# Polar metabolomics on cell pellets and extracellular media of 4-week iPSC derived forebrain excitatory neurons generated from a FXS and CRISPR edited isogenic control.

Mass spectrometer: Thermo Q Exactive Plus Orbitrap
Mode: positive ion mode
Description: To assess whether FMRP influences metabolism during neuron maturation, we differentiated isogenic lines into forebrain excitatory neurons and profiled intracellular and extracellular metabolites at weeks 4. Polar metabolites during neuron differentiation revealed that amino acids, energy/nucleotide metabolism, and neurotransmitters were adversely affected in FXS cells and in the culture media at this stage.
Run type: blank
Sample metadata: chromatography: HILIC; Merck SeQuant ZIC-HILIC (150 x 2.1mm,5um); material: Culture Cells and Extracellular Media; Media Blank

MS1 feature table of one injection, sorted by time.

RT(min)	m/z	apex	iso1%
2.90	130.065	1.6e5	-
2.90	194.104	1.0e5	-
2.90	391.284	1.0e5	-
2.90	192.124	8.0e4	-
2.90	203.093	6.0e4	-
2.92	126.077	2.3e5	-
2.92	183.078	9.2e4	-
2.92	340.259	7.2e4	-
2.92	217.108	6.3e4	-
2.92	161.092	5.4e4	-
2.92	221.017	5.3e4	-
2.92	269.211	5.0e4	-
2.94	123.067	3.2e5	-
2.94	157.076	1.3e5	-
2.94	99.069	4.9e4	-
2.97	161.071	3.3e5	-
2.97	225.111	2.6e5	-
2.97	296.044	5.8e4	-
2.99	141.066	2.1e5	-
2.99	221.103	5.0e4	-
3.02	176.101	7.3e4	-
3.02	163.133	5.9e4	-
3.02	226.120	5.2e4	-
3.02	169.072	4.7e4	-
3.04	125.071	8.0e5	-
3.04	181.108	3.6e5	-
3.04	179.064	2.1e5	-
3.04	137.107	9.3e4	-
3.04	140.057	9.2e4	-
3.04	167.118	7.9e4	-
3.04	155.107	5.9e4	-
3.04	91.095	4.9e4	-
3.04	96.064	4.9e4	-
3.06	150.103	4.5e5	-
3.06	182.093	1.6e5	-
3.06	283.122	1.3e5	-
3.06	202.072	5.0e4	-
3.09	428.275	1.9e5	-
3.09	776.139	1.3e5	-
3.09	150.077	1.2e5	-
3.09	212.091	1.0e5	-
3.09	121.051	6.2e4	-
3.09	182.129	5.7e4	-
3.09	560.471	5.7e4	-
3.09	230.139	5.7e4	-
3.09	195.113	4.7e4	-
3.11	123.067	3.1e5	-
3.11	102.067	2.9e5	-
3.11	141.077	2.1e5	-
3.11	284.197	2.0e5	-
3.11	146.060	1.4e5	-
3.11	315.112	9.0e4	-
3.11	146.118	8.9e4	-
3.11	151.062	8.5e4	-
3.11	383.217	7.3e4	-
3.11	190.097	6.7e4	-
3.11	150.086	6.2e4	-
3.11	207.088	5.8e4	-
3.14	95.061	8.5e5	-
3.14	124.053	4.5e5	-
3.14	80.050	3.6e5	-
3.14	399.027	2.2e5	-
3.14	150.066	1.9e5	-
3.14	101.108	1.8e5	-
3.14	113.091	1.5e5	-
3.14	196.119	1.2e5	-
3.14	169.097	1.1e5	-
3.14	152.118	7.9e4	-
3.14	753.082	6.8e4	-
3.14	180.088	6.6e4	-
3.14	200.165	6.4e4	-
3.14	246.134	5.8e4	-
3.14	168.069	5.6e4	-
3.16	157.170	6.0e5	13
3.16	105.045	1.9e5	-
3.16	123.047	1.7e5	-
3.16	120.048	1.4e5	-
3.16	798.121	1.3e5	-
3.16	139.061	1.3e5	-
3.16	185.092	9.8e4	-
3.16	708.511	8.7e4	-
3.16	140.093	6.7e4	-
3.16	191.180	5.4e4	-
3.16	234.149	4.9e4	-
3.18	119.061	3.0e5	-
3.18	96.045	2.3e5	-
3.18	218.175	1.8e5	-
3.18	235.119	1.8e5	-
3.18	200.237	6.4e4	-
3.18	81.070	5.3e4	-
3.18	610.115	4.9e4	-
3.18	162.077	4.8e4	-
3.18	286.310	4.4e4	-
3.18	130.162	4.4e4	-
3.21	415.001	8.4e4	-
3.21	440.054	7.9e4	-
3.21	163.112	5.1e4	-
3.21	172.112	4.3e4	-
3.23	164.082	5.9e5	11
3.23	124.053	5.8e5	-
3.23	176.118	9.3e4	-
3.23	192.113	7.6e4	-
3.23	127.070	6.3e4	-
3.25	123.051	4.1e5	-
3.25	178.109	1.7e5	-
3.25	172.169	8.4e4	-
3.25	237.134	7.8e4	-
3.25	181.097	7.0e4	-
3.25	245.150	5.0e4	-
3.28	205.064	3.6e5	24
3.28	220.108	1.4e5	-
3.28	128.107	1.4e5	-
3.28	115.070	8.1e4	-
3.28	114.075	6.5e4	-
3.28	189.077	5.3e4	-
3.28	168.102	4.6e4	-
3.30	123.075	1.7e5	-
3.30	398.232	7.8e4	-
3.30	124.039	7.5e4	-
3.30	340.259	6.9e4	-
3.30	228.145	6.7e4	-
3.30	253.128	5.8e4	-
3.30	155.107	5.6e4	-
3.32	97.040	4.8e5	-
3.32	142.123	1.5e5	-
3.32	152.057	6.3e4	-
3.32	211.108	6.2e4	-
3.32	152.101	5.6e4	-
3.32	135.117	5.4e4	-
3.32	169.072	4.2e4	-
3.35	86.097	6.3e5	-
3.35	99.092	3.3e5	-
3.35	99.067	2.6e5	-
3.35	174.113	1.6e5	-
3.35	216.124	1.1e5	-
3.35	269.099	5.8e4	-
3.35	217.119	4.4e4	-
3.35	93.022	4.3e4	-
3.37	137.082	7.3e5	-
3.37	85.077	6.7e5	-
3.37	149.082	6.6e5	-
3.37	138.066	6.0e5	-
3.37	87.092	4.2e5	-
3.37	175.098	4.2e5	-
3.37	139.098	3.6e5	-
3.37	123.067	3.3e5	-
3.37	148.097	3.2e5	-
3.37	170.118	2.9e5	-
3.37	155.093	2.3e5	-
3.37	189.113	1.8e5	-
3.37	157.097	1.7e5	-
3.37	168.090	1.1e5	-
3.37	184.097	7.5e4	-
3.37	191.129	6.9e4	-
3.37	135.092	6.7e4	-
3.37	187.144	6.3e4	-
3.37	203.093	5.6e4	-
3.37	321.167	5.5e4	-
3.37	166.109	5.4e4	-
3.37	265.092	4.8e4	-
3.40	125.071	8.3e5	-
3.40	95.061	8.0e5	-
3.40	111.056	7.9e5	-
3.40	126.066	7.7e5	-
3.40	154.098	5.5e5	-
3.40	150.103	3.8e5	-
3.40	134.071	3.4e5	-
3.40	108.056	3.4e5	-
3.40	177.113	2.9e5	-
3.40	148.043	2.6e5	-
3.40	165.113	2.3e5	-
3.40	117.066	1.7e5	-
3.40	144.138	1.3e5	-
3.40	152.093	8.3e4	-
3.40	167.100	8.0e4	-
3.40	208.119	7.8e4	-
3.40	133.097	7.6e4	-
3.40	316.175	6.9e4	-
3.40	221.103	4.5e4	-
3.40	167.154	4.3e4	-
3.42	143.082	3.1e5	-
3.42	130.086	2.9e5	-
3.42	160.087	6.6e4	-
3.42	226.180	5.3e4	-
3.42	83.025	5.0e4	-
3.42	286.958	4.5e4	-
3.42	198.149	4.4e4	-
3.44	263.096	7.7e5	11
3.44	114.055	1.8e5	-
3.44	207.124	1.5e5	-
3.44	184.108	1.2e5	-
3.44	288.155	7.8e4	-
3.44	71.061	7.5e4	-
3.44	172.108	5.2e4	-
3.44	162.066	5.2e4	-
3.44	86.072	4.9e4	-
3.47	197.103	5.1e5	9
3.47	234.135	7.2e4	-
3.47	112.059	5.9e4	-
3.47	156.149	5.4e4	-
3.47	186.222	5.0e4	-
3.49	149.071	2.7e5	-
3.49	126.055	2.4e5	-
3.49	159.149	7.8e4	-
3.49	234.185	6.6e4	-
3.52	152.071	6.0e5	-
3.52	154.990	1.5e5	-
3.52	162.113	4.9e4	-
3.54	708.510	7.4e4	-
3.54	286.176	7.1e4	-
3.54	147.055	6.6e4	-
3.54	126.074	6.6e4	-
3.54	104.037	5.4e4	-
3.54	140.093	4.6e4	-
3.54	78.956	3.9e4	-
3.56	164.101	6.0e4	-
3.56	110.097	5.4e4	-
3.56	191.179	4.6e4	-
3.59	106.087	2.1e5	-
3.59	213.123	1.0e5	-
3.59	126.128	6.2e4	-
3.59	269.211	4.8e4	-
3.59	96.064	4.3e4	-
3.61	121.040	6.8e5	-
3.61	139.050	5.4e5	-
3.61	146.165	7.0e4	-
3.61	156.991	6.9e4	-
3.61	236.164	5.2e4	-
3.61	663.452	4.5e4	-
3.63	146.027	2.5e5	-
3.63	101.060	7.1e4	-
3.63	136.112	5.4e4	-
3.66	174.128	1.5e5	-
3.66	134.081	1.5e5	-
3.66	128.144	9.4e4	-
3.68	152.082	5.5e5	-
3.68	106.065	1.7e5	-
3.68	204.124	1.2e5	-
3.68	165.102	1.1e5	-
3.68	169.134	1.0e5	-
3.68	228.124	6.2e4	-
3.68	217.119	5.3e4	-
3.71	171.078	8.7e5	-
3.71	196.078	7.9e5	11
3.71	118.065	3.5e5	-
3.71	157.134	1.2e5	-
3.71	224.114	1.0e5	-
3.71	343.306	7.6e4	-
3.71	133.076	7.5e4	-
3.71	88.075	7.1e4	-
3.73	118.086	8.2e5	-
3.73	347.140	6.4e5	16
3.73	113.046	1.0e5	-
3.73	388.342	8.7e4	-
3.73	273.058	8.6e4	-
3.73	256.059	6.8e4	-
3.73	328.295	5.6e4	-
3.73	164.119	5.6e4	-
3.73	133.101	5.1e4	-
3.75	170.072	5.1e5	-
3.75	170.095	3.3e5	-
3.75	274.055	3.3e5	-
3.75	170.069	2.8e5	-
3.75	195.081	2.2e5	-
3.75	170.103	1.7e5	-
3.75	170.061	1.7e5	-
3.75	138.055	1.2e5	-
3.75	93.045	1.0e5	-
3.75	167.154	7.5e4	-
3.75	134.055	7.2e4	-
3.75	122.060	6.3e4	-
3.75	130.106	6.1e4	-
3.75	75.064	5.3e4	-
3.78	139.123	7.2e5	-
3.78	193.097	3.0e5	-
3.78	346.144	1.7e5	-
3.78	192.088	1.1e5	-
3.78	212.033	1.0e5	-
3.78	158.165	9.8e4	-
3.78	208.133	9.4e4	-
3.78	161.096	8.9e4	-
3.78	133.097	8.9e4	-
3.78	436.342	7.3e4	-
3.78	393.297	6.9e4	-
3.78	309.227	6.9e4	-
3.78	154.134	6.6e4	-
3.78	332.279	5.6e4	-
3.80	136.087	6.9e5	-
3.80	170.099	2.9e5	-
3.80	150.055	1.7e5	-
3.80	220.056	1.0e5	-
3.80	155.107	7.4e4	-
3.80	138.091	6.9e4	-
3.80	166.975	6.5e4	-
3.80	290.269	6.1e4	-
3.80	163.087	5.9e4	-
3.82	118.086	8.4e5	-
3.82	377.145	2.5e5	19
3.82	150.077	1.1e5	-
3.82	213.123	9.1e4	-
3.82	208.108	7.7e4	-
3.82	306.072	5.1e4	-
3.82	112.040	5.1e4	-
3.82	168.069	4.0e4	-
3.85	168.066	1.2e5	-
3.85	191.180	6.6e4	-
3.85	138.086	5.0e4	-
3.85	96.064	4.5e4	-
3.87	166.065	3.9e4	-
3.90	399.127	9.9e4	-
3.90	296.051	6.6e4	-
3.90	180.088	6.2e4	-
3.90	188.128	5.2e4	-
3.90	159.100	5.1e4	-
3.92	143.154	3.3e5	-
3.92	144.928	2.9e5	-
3.92	146.118	5.9e4	-
3.92	215.077	5.7e4	-
3.92	78.956	5.0e4	-
3.92	183.113	4.7e4	-
3.92	209.165	4.2e4	-
3.92	137.059	4.0e4	-
3.92	119.061	3.8e4	-
3.94	156.991	6.9e4	-
3.94	126.074	6.3e4	-
3.94	269.211	5.9e4	-
3.94	226.180	4.9e4	-
3.94	220.083	4.6e4	-
3.97	234.918	8.4e4	-
3.97	174.149	7.0e4	-
3.97	236.164	4.9e4	-
3.97	326.280	4.6e4	-
3.97	95.024	4.5e4	-
3.97	160.901	4.5e4	-
3.97	240.180	4.4e4	-
3.99	182.129	4.1e4	-
4.01	186.944	4.4e4	-
4.01	234.149	3.9e4	-
4.04	234.134	4.9e4	-
4.04	400.887	4.3e4	-
4.06	140.082	8.1e5	-
4.06	168.946	8.3e4	-
4.06	182.118	5.9e4	-
4.06	223.169	5.7e4	-
4.06	178.036	5.0e4	-
4.06	203.093	4.8e4	-
4.06	532.439	4.5e4	-
4.09	127.098	4.7e4	-
4.09	256.059	4.5e4	-
4.09	172.112	4.4e4	-
4.09	215.158	4.2e4	-
4.09	153.085	4.1e4	-
4.09	252.159	3.8e4	-
4.09	252.025	3.7e4	-
4.11	216.159	1.0e5	-
4.11	269.099	5.4e4	-
4.11	176.101	3.9e4	-
4.13	268.104	4.0e5	-
4.16	214.099	5.8e4	-
4.16	162.066	4.5e4	-
4.16	257.150	3.9e4	-
4.16	83.025	3.8e4	-
4.18	276.196	8.1e5	-
4.18	279.159	1.8e5	-
4.18	131.086	1.6e5	-
4.18	234.185	5.8e4	-
4.18	201.066	4.8e4	-
4.18	168.102	4.1e4	-
4.21	266.080	1.5e5	-
4.21	183.088	1.4e5	-
4.21	239.981	7.8e4	-
4.21	192.986	5.8e4	-
4.21	184.133	5.6e4	-
4.21	190.098	4.6e4	-
4.23	186.112	2.0e5	-
4.23	181.097	6.4e4	-
4.23	286.958	6.0e4	-
4.23	166.065	4.8e4	-
4.25	269.211	4.8e4	-
4.28	267.174	3.8e5	-
4.28	225.096	6.3e4	-
4.28	192.124	5.5e4	-
4.28	285.124	5.1e4	-
4.30	340.259	7.6e4	-
4.30	200.093	6.5e4	-
4.30	197.129	5.0e4	-
4.30	81.070	4.7e4	-
4.30	212.085	4.2e4	-
4.33	139.123	8.8e5	-
4.33	222.085	3.6e5	-
4.33	402.126	3.3e5	19
4.33	183.076	2.7e5	-
4.33	200.103	2.0e5	-
4.33	251.069	1.6e5	-
4.33	313.129	7.5e4	-
4.33	112.040	6.4e4	-
4.33	152.107	4.7e4	-
4.33	150.086	4.0e4	-
4.35	101.071	8.7e5	-
4.35	155.082	1.8e5	-
